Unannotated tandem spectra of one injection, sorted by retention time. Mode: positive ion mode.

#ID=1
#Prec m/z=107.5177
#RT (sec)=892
Peak m/z	Int. (%)
86.007	100
87.004	48
95.011	40
96.009	32
104.018	28
88.952	17
77.002	10
98.946	9
99.004	9
89.938	7
//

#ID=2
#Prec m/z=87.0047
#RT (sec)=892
Peak m/z	Int. (%)
86.007	100
87.004	38
85.986	6
//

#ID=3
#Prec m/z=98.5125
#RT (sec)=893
Peak m/z	Int. (%)
87.005	100
96.010	80
90.948	5
95.012	5
78.000	5
86.006	4
//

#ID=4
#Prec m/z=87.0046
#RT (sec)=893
Peak m/z	Int. (%)
87.004	100
74.939	67
//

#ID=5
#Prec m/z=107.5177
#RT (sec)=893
Peak m/z	Int. (%)
95.011	100
86.008	92
96.009	61
87.003	41
98.016	24
85.008	14
105.015	13
94.010	13
97.011	12
104.020	11
//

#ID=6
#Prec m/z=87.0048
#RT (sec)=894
Peak m/z	Int. (%)
85.275	100
87.002	57
//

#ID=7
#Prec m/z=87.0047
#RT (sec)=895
Peak m/z	Int. (%)
87.003	100
84.016	44
76.935	40
77.996	35
//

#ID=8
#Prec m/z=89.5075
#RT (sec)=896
Peak m/z	Int. (%)
87.005	100
86.007	14
78.000	4
//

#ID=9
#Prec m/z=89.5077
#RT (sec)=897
Peak m/z	Int. (%)
87.005	100
86.006	11
78.000	7
//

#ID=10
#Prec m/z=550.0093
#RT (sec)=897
Peak m/z	Int. (%)
526.995	100
538.500	21
133.968	19
527.496	18
115.959	16
527.993	10
321.926	8
525.984	7
539.008	6
545.955	6
//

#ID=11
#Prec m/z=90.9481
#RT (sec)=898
Peak m/z	Int. (%)
87.005	100
90.949	16
88.025	11
78.000	8
81.939	7
//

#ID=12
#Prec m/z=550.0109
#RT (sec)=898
Peak m/z	Int. (%)
538.503	100
527.004	61
538.999	25
527.503	24
539.513	21
540.508	21
539.480	14
472.229	14
526.021	13
538.574	12
//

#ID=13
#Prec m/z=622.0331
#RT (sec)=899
Peak m/z	Int. (%)
622.029	100
332.938	11
413.956	11
271.930	10
393.966	9
477.998	9
105.990	9
212.923	9
289.944	9
521.189	9
//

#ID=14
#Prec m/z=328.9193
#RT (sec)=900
Peak m/z	Int. (%)
282.884	100
264.873	46
180.889	24
208.881	17
280.889	17
246.864	15
265.874	13
305.908	10
283.899	9
172.867	7
//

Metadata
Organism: Mus musculus
Mass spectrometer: Bruker impact HD (Q-TOF)
Preparation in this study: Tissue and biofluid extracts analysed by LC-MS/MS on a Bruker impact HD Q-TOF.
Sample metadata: material: serum; treatment: saline (vehicle control); time: embryonic day 17.5
Project: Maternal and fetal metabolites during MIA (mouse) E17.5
